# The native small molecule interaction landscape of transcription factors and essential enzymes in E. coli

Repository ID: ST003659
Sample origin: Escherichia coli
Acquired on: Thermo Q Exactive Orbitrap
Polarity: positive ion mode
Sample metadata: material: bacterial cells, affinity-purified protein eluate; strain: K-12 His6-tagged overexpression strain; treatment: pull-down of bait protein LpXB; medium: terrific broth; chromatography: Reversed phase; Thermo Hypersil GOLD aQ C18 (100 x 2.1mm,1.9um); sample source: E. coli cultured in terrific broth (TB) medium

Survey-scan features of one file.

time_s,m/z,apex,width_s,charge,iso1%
70,392.024,1.5e6,31,1,12
70,709.942,3.0e5,19,-,-
70,753.906,1.9e5,12,-,-
70,546.819,1.8e5,5,-,-
70,815.906,1.8e5,14,-,-
70,734.767,1.7e5,9,-,-
70,939.906,1.6e5,19,-,-
72,497.988,1.4e6,31,1,14
72,541.978,6.6e5,31,-,-
72,183.185,3.3e5,20,-,-
72,158.153,2.6e5,5,-,-
72,833.942,2.5e5,12,-,-
72,921.870,1.5e5,5,-,-
72,290.883,1.3e5,16,-,-
73,186.109,3.8e6,32,1,7
73,432.017,1.0e6,32,-,-
73,603.952,8.8e5,22,-,-
73,457.996,5.0e5,33,-,-
73,647.941,2.1e5,6,-,-
73,859.869,1.7e5,5,-,-
73,170.177,1.4e5,25,-,-
74,771.943,2.8e5,19,-,-
74,199.216,2.4e5,16,-,-
74,344.019,1.9e5,11,-,-
75,437.018,2.1e5,16,-,-
75,239.088,1.7e5,16,-,-
75,162.083,1.6e5,10,-,-
76,304.026,1.7e5,20,-,-
79,330.845,1.9e5,17,-,-
79,409.990,1.4e5,18,-,-
79,396.816,1.4e5,14,-,-
81,290.852,2.0e5,25,-,-
81,211.193,1.8e5,12,-,-
82,184.888,2.9e5,38,-,-
85,224.881,2.7e5,30,-,-
85,433.020,1.3e5,13,-,-
89,180.096,2.8e6,50,1,7
89,287.064,3.4e5,40,-,-
91,257.219,5.9e5,22,1,19
91,142.948,2.0e5,43,-,-
